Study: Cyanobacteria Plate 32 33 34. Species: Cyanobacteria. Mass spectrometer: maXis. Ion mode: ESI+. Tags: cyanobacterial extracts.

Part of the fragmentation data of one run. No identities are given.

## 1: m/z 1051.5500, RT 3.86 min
m/e	Intensity
230.9908	72
249.0029	99
289.2720	79
290.2802	78
311.2550	611
312.2575	108
532.3145	80
537.2698	999
537.3654	69
538.2723	253

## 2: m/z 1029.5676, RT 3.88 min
m/e	Intensity
93.0542	26
271.2617	34
289.2737	999
290.2773	245
291.2817	29
515.2887	296
516.2886	91

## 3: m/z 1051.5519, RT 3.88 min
m/e	Intensity
230.9949	48
249.0010	53
289.2711	150
311.2549	663
312.2589	121
313.2626	37
532.3135	53
537.2696	999
538.2717	331
539.2665	149

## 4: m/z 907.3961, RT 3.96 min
m/e	Intensity
184.0746	85
545.1251	76
546.1293	65
569.2859	85
575.1411	129
576.1407	59
597.2794	62
778.3532	171
887.4238	88
907.3956	999

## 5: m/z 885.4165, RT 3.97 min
m/e	Intensity
136.0757	621
213.0323	239
227.0490	404
311.1233	626
475.2606	400
547.3043	260
557.2880	299
575.2986	301
720.3516	301
885.4169	999

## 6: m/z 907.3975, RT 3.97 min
m/e	Intensity
545.1312	74
547.3050	40
569.2893	63
575.1440	99
576.1453	40
732.3500	42
734.3157	37
778.3537	85
779.3582	46
907.3961	999

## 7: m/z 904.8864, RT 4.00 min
m/e	Intensity
136.0763	392
311.1238	819
491.2267	634
547.3015	992
557.2868	764
558.2971	433
575.2997	396
720.3485	488
885.4159	999
886.4236	696

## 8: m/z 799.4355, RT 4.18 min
m/e	Intensity
121.0676	44
128.0712	41
771.4406	46
797.5245	34
799.4349	999

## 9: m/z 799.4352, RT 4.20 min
m/e	Intensity
771.4454	23
796.3648	21
799.4360	999

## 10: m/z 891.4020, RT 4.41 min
m/e	Intensity
430.0999	49
529.1400	60
559.1479	135
569.2932	40
716.3508	60
744.3463	47
762.3563	109
847.3598	40
887.4202	44
891.4022	999

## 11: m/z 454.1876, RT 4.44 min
m/e	Intensity
120.0811	216
174.0144	119
178.0203	96
195.0169	95
236.1460	154
268.9874	102
280.9921	118
284.0091	86
302.1361	87
454.1880	999

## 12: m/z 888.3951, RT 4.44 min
m/e	Intensity
295.1259	310
296.1304	349
547.3086	351
557.2849	999
575.3057	390
762.3615	351
869.4188	768
870.4166	532
885.4158	308
888.3923	378

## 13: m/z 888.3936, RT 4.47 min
m/e	Intensity
184.0748	456
468.3318	378
521.2639	534
547.2938	580
558.2927	433
869.4203	999
870.4174	626
871.4202	479
885.4267	373
886.4203	599

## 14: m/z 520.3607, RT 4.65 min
m/e	Intensity
100.1096	62
144.0991	98
184.0733	182
236.1506	152
415.2836	96
431.2733	94
432.2752	63
502.3425	51
518.3415	358
520.3622	999

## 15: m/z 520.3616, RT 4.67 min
m/e	Intensity
184.0747	68
218.1440	51
236.1503	339
237.1549	50
415.2749	42
431.2765	53
432.2771	51
502.3349	51
518.3445	157
520.3620	999

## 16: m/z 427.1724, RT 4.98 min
m/e	Intensity
144.0565	73
158.0771	74
186.0636	66
201.0934	105
389.6545	44
390.1619	69
427.1734	999

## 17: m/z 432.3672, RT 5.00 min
m/e	Intensity
132.0826	41
144.1010	53
164.1060	309
274.1454	72
283.1141	45
404.2437	71
432.3682	999

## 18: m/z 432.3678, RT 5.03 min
m/e	Intensity
164.1056	59
274.1465	52
432.3679	999

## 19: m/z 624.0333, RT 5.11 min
m/e	Intensity
289.9399	50
291.9378	43
331.9543	53
393.9654	71
413.9773	75
415.9734	48
475.9918	79
477.9863	78
540.0087	150
622.0287	999

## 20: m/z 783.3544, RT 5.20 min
m/e	Intensity
177.0909	100
178.0956	24
331.1494	62
403.1724	999
404.1745	214
405.1808	42

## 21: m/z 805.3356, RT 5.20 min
m/e	Intensity
239.0647	350
240.0683	64
353.1327	789
354.1357	181
403.1669	48
424.3188	52
425.1547	999
426.1596	259
803.3092	31
805.3370	187

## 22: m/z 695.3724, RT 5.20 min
m/e	Intensity
177.0939	59
184.0711	151
239.0642	910
240.0682	109
353.1331	592
354.1361	289
404.1774	86
425.1538	999
426.1569	318
427.1655	68

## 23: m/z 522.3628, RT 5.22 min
m/e	Intensity
124.9986	70
166.0604	42
184.0731	999
185.0780	94
236.1496	51
254.0979	80
294.2127	48
425.1558	44
520.3537	102
522.3684	303

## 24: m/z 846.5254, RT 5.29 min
m/e	Intensity
184.0750	94
454.2886	95
842.5794	165
843.5672	112
846.5264	999

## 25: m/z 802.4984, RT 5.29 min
m/e	Intensity
278.2092	37
798.5452	94
799.5642	46
802.4972	999

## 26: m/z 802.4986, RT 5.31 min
m/e	Intensity
184.0681	59
415.1660	31
437.2046	20
740.3689	20
798.5511	53
799.5421	70
800.5402	29
802.4979	999

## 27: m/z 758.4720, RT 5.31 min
m/e	Intensity
156.1408	32
157.1072	21
188.0544	48
496.2572	22
507.2654	36
724.4011	37
754.5247	23
755.5157	54
756.4350	78
758.4698	999

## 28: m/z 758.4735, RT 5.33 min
m/e	Intensity
133.0868	19
144.1042	17
154.1255	16
184.0732	28
184.1329	39
725.4054	16
754.5117	83
755.5316	23
756.4371	31
758.4733	999

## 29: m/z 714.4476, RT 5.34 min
m/e	Intensity
184.0728	17
243.1171	14
375.1943	15
693.4629	25
710.4991	15
711.4965	34
712.4861	13
714.4464	999

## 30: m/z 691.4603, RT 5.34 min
m/e	Intensity
133.0851	274
147.0780	192
177.1118	412
233.1886	268
277.2168	438
309.1915	184
321.2422	200
579.3372	137
586.3960	135
691.4587	999

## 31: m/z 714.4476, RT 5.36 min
m/e	Intensity
199.0911	12
710.4979	28
711.4955	19
714.4474	999

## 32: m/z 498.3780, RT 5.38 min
m/e	Intensity
96.0887	26
100.1110	24
105.0756	23
109.1005	37
184.0732	133
236.1476	173
313.2702	31
495.3360	24
496.3427	87
498.3773	999

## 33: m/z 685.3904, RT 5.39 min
m/e	Intensity
357.2925	55
685.3907	999

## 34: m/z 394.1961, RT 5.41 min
m/e	Intensity
131.0835	58
134.0950	75
152.0572	75
166.0707	79
177.0891	45
181.0912	48
392.2142	45
394.1958	999

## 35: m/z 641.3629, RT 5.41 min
m/e	Intensity
552.2080	72
641.3664	999

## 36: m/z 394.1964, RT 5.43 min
m/e	Intensity
105.0690	47
140.0531	130
145.0975	61
152.0487	63
159.0790	46
166.0679	74
181.0868	78
394.1965	999

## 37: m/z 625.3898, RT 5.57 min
m/e	Intensity
184.0764	94
267.9375	99
331.9514	113
393.9726	129
476.9877	119
540.0021	144
549.2048	95
622.0273	999
623.0320	338
625.3914	540

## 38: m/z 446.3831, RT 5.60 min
m/e	Intensity
144.1030	57
315.1782	170
427.3042	83
428.2974	78
430.2702	77
446.3828	999

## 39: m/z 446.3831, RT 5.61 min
m/e	Intensity
105.0702	61
144.0982	59
162.1080	58
165.0910	53
236.1459	48
316.1881	50
446.3833	999

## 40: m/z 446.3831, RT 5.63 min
m/e	Intensity
130.0822	45
133.0852	24
144.1004	36
236.1463	33
315.1770	55
427.3004	59
446.3827	999

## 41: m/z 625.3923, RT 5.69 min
m/e	Intensity
184.0711	95
267.9387	117
331.9586	91
393.9739	77
415.9715	73
540.0092	160
622.0310	999
623.0364	179
623.1262	67
625.3927	844

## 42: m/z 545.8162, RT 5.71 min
m/e	Intensity
105.0708	866
106.0724	229
125.0021	231
133.0841	257
184.0735	999
236.1464	394
433.2287	310
537.2990	334
543.2813	233
545.8242	224

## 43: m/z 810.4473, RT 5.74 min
m/e	Intensity
121.0654	133
288.1446	135
311.2603	125
313.2702	126
806.4824	100
810.4514	999

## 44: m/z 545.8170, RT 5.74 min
m/e	Intensity
105.0728	350
143.0888	340
184.0766	999
236.1493	854
237.1466	440
543.2869	468

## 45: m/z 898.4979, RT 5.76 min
m/e	Intensity
147.0804	57
184.0731	124
225.1284	53
399.2139	81
459.2447	81
894.5425	78
895.5364	92
898.4991	999

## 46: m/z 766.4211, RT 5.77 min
m/e	Intensity
156.1360	328
174.1517	206
184.0741	104
184.1323	235
199.0936	101
496.3729	161
766.4223	999

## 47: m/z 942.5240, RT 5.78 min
m/e	Intensity
133.0856	148
225.1299	65
313.9554	53
496.3621	68
938.5706	144
939.5815	53
942.5253	999

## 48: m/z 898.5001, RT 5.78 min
m/e	Intensity
105.0723	155
184.0754	260
400.2045	176
894.5462	162
895.5569	122
898.4982	999

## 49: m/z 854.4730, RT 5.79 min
m/e	Intensity
226.1242	52
259.1184	49
713.1420	59
851.2896	64
852.7642	54
854.4719	999

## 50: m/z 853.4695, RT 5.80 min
m/e	Intensity
105.0697	54
121.0638	32
226.1225	32
374.2266	31
832.4860	41
848.5029	37
849.5071	65
850.5200	82
851.5171	33
853.4683	999

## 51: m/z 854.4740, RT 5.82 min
m/e	Intensity
105.0725	27
184.0708	43
225.1355	47
271.1516	41
339.1913	39
850.5271	73
851.5080	92
852.5258	78
854.4741	999

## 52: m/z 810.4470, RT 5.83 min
m/e	Intensity
171.0606	94
184.0671	116
199.0962	94
313.2753	115
807.4943	84
810.4473	999

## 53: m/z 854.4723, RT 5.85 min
m/e	Intensity
184.0716	40
226.1337	39
417.1847	75
459.2310	40
496.3559	50
849.5121	42
850.5255	162
851.5292	71
852.5217	68
854.4728	999

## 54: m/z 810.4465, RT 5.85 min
m/e	Intensity
183.0868	36
313.2767	76
375.1992	55
417.1808	39
418.1954	49
806.4984	63
807.4965	37
810.4465	999

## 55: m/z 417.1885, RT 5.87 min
m/e	Intensity
147.0794	21
156.1385	12
158.0739	16
159.0803	21
173.0949	14
187.1118	19
205.1225	161
206.1264	29
345.1651	26
417.1884	999

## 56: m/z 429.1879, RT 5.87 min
m/e	Intensity
161.0959	169
203.1074	21
205.1179	23
243.0965	32
324.3291	25
357.1693	62
371.1563	31
429.1887	999

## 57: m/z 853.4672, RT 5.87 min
m/e	Intensity
205.1214	146
339.1921	184
345.1731	103
399.2147	287
400.2183	163
417.1883	999
418.1905	406
459.2343	441
460.2408	171
853.4711	599

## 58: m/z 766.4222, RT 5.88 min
m/e	Intensity
134.0947	44
162.1036	75
174.1478	58
267.0985	59
429.1875	189
439.1667	92
511.1534	53
541.2999	44
762.4765	69
766.4191	999

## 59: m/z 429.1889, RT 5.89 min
m/e	Intensity
161.0651	20
161.0957	223
162.0997	30
184.0693	12
203.1036	42
243.1003	16
244.1012	13
337.1641	22
357.1722	32
429.1874	999

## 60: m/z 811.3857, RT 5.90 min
m/e	Intensity
161.0994	40
205.1239	97
206.1237	37
345.1639	57
416.1460	22
417.1880	999
418.1894	200
419.1938	23
809.4440	265

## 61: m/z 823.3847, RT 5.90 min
m/e	Intensity
162.0994	59
184.0722	183
203.1082	60
205.1232	158
345.1649	77
346.1772	76
417.1868	962
418.1892	105
429.1881	999
430.1912	197

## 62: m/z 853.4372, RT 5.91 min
m/e	Intensity
205.1239	124
311.1957	69
339.1937	214
399.2146	205
400.2182	79
417.1867	999
418.1908	201
419.1956	54
459.2350	385
460.2405	113

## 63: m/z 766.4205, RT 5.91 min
m/e	Intensity
184.0742	136
285.2500	95
287.1432	98
293.1827	80
303.1427	67
379.1641	69
518.3180	131
762.4786	73
763.4696	66
766.4204	999

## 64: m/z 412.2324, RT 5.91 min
m/e	Intensity
145.0648	37
147.0805	36
158.0724	34
159.0819	38
163.0769	99
172.0860	67
187.1112	123
188.1169	41
205.1225	999
206.1257	171

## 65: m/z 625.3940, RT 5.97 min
m/e	Intensity
184.0725	174
267.9401	68
331.9579	107
351.9625	80
393.9762	75
494.2605	102
540.0063	68
622.0264	999
623.0312	370
625.3914	465

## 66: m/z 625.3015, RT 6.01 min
m/e	Intensity
465.2328	144
538.2553	230
539.2620	118
551.2700	74
580.2966	87
581.3082	195
582.3115	127
622.0285	464
623.0317	229
625.3013	999

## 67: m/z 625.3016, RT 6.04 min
m/e	Intensity
455.9879	103
465.2255	88
475.9965	126
537.2430	113
538.2629	224
539.2512	100
581.3098	119
622.0292	659
623.0308	176
625.3034	999

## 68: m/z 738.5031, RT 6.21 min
m/e	Intensity
737.3157	43
737.4056	40
737.5012	999
737.6080	74
738.5029	641

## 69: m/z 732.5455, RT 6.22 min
m/e	Intensity
133.0855	255
134.0961	155
177.1081	94
184.0728	134
196.0695	79
388.2426	92
547.3345	217
548.3414	111
549.3317	69
732.5459	999

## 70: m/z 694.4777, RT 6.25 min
m/e	Intensity
691.5165	41
692.4074	48
694.4777	999

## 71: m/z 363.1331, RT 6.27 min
m/e	Intensity
119.0803	79
134.1006	32
187.0295	34
187.1440	30
208.0683	30
291.1117	134
293.1075	33
361.2324	56
363.1326	999

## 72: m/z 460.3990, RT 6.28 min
m/e	Intensity
144.0987	37
316.1160	23
323.1982	28
339.1879	41
381.0995	25
385.1082	44
399.2145	132
400.2186	35
460.3983	999

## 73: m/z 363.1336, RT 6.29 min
m/e	Intensity
120.0900	47
131.0834	31
145.0999	28
208.0718	70
254.1163	27
291.1097	85
292.1151	68
293.1080	56
361.2299	48
363.1328	999

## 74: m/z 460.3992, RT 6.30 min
m/e	Intensity
144.1025	40
339.1900	54
340.2009	44
399.2160	114
460.3991	999

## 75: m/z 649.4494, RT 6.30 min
m/e	Intensity
134.0932	32
184.0728	134
460.2856	37
646.4999	51
647.1795	32
649.4496	999

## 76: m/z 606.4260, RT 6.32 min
m/e	Intensity
185.0827	87
382.2967	83
484.1945	138
499.2097	122
527.2029	117
603.2188	181
603.4648	156
604.2244	304
606.4270	999

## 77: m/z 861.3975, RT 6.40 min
m/e	Intensity
184.0737	81
205.1235	61
267.0965	347
268.0986	59
381.1652	827
382.1685	253
453.1861	999
454.1913	218
455.1892	73
861.3962	230

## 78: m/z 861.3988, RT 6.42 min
m/e	Intensity
184.0743	70
205.1217	75
267.0973	250
268.0963	64
381.1629	580
382.1684	110
431.2089	80
453.1858	999
454.1891	205
861.4036	150

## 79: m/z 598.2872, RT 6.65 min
m/e	Intensity
134.0992	46
184.0722	69
244.1338	145
297.1571	56
344.2269	87
379.1629	76
408.1832	62
598.2880	999

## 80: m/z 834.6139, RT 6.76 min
m/e	Intensity
133.0864	515
177.1158	175
184.0728	132
185.0769	87
221.1367	70
635.3838	277
636.3841	122
817.5809	98
831.4417	84
834.6127	999

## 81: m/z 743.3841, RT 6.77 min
m/e	Intensity
149.0433	67
184.0723	83
517.3470	72
739.4295	71
740.4403	56
741.4638	132
743.3833	999

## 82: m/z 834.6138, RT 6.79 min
m/e	Intensity
131.0729	68
133.0855	434
134.0899	50
177.1126	173
184.0705	138
221.1392	34
635.3776	138
636.3793	46
831.4033	33
834.6144	999

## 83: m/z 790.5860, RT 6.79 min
m/e	Intensity
95.0870	66
133.0871	308
184.0721	181
311.2593	90
539.2891	165
549.4866	59
591.3583	191
592.3633	138
787.4164	68
790.5880	999

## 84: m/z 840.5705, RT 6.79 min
m/e	Intensity
133.0857	87
184.0713	199
836.6129	60
837.5010	73
838.5105	102
840.5721	999

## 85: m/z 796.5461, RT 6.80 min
m/e	Intensity
184.0797	55
313.2773	35
539.2809	77
549.4904	36
792.5959	72
793.5927	76
794.5078	33
796.5449	999

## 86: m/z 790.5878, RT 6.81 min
m/e	Intensity
133.0864	391
175.0963	43
177.1121	69
184.0734	43
191.0014	48
311.2560	45
591.3594	147
592.3631	57
773.5575	39
790.5872	999

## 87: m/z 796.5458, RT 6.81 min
m/e	Intensity
128.0688	30
133.0892	43
184.0755	53
311.2550	43
542.3867	30
792.5928	57
793.5905	39
794.5251	44
794.6071	30
796.5459	999

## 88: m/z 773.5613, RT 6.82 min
m/e	Intensity
133.0865	361
175.0972	109
177.1125	230
178.1155	107
184.0716	223
266.1648	86
397.2448	161
591.3578	999
592.3552	164
593.3575	121

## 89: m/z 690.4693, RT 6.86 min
m/e	Intensity
98.0979	75
184.0734	85
196.0733	999
197.0761	92
504.3106	30
690.4698	663

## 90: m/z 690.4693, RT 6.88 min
m/e	Intensity
98.0974	175
133.0849	72
177.1113	85
184.0715	96
196.0736	999
197.0752	102
504.3104	63
687.4705	78
690.4677	435

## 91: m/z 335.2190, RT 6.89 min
m/e	Intensity
275.2046	46
293.2216	43
335.2176	999

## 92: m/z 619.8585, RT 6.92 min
m/e	Intensity
105.0698	999
225.1277	242
251.1404	356
415.9713	386
455.9858	346
477.9870	744
540.0029	574
558.0137	435
617.8881	220
619.8610	777

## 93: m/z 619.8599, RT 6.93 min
m/e	Intensity
105.0691	999
184.0730	264
225.1332	221
251.1565	299
313.2692	324
415.9650	235
477.9808	279
540.0071	916
558.0123	563
619.8557	462

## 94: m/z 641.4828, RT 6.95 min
m/e	Intensity
133.0854	321
177.1109	192
178.1156	78
184.0680	80
221.1357	116
265.1726	63
371.2294	67
459.2788	999
460.2837	320
639.2721	83

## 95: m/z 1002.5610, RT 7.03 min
m/e	Intensity
105.0715	80
133.0825	98
243.1254	88
251.1470	63
287.1448	63
329.1878	66
997.6143	134
998.6051	102
1002.5628	999

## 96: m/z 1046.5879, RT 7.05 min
m/e	Intensity
105.0691	112
177.1082	92
221.1395	97
243.1223	154
251.1421	100
252.1844	106
449.3267	88
1041.6289	282
1042.6342	120
1046.5883	999

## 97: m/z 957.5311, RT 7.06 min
m/e	Intensity
105.0699	141
184.0709	81
218.0740	45
225.1255	62
252.1436	58
330.1910	53
952.5769	48
953.5826	151
954.5878	97
957.5309	999

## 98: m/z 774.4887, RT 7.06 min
m/e	Intensity
124.9991	27
129.0696	25
184.0736	999
185.0776	24
591.3564	20
774.4863	361

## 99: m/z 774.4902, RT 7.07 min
m/e	Intensity
104.1080	25
184.0731	999
185.0760	74
549.4820	21
550.4834	26
774.4880	307

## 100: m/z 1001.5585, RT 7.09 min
m/e	Intensity
105.0698	93
133.0878	80
177.1114	74
251.1428	58
327.1701	60
329.1915	74
996.6068	78
997.6038	119
998.6076	106
1001.5597	999
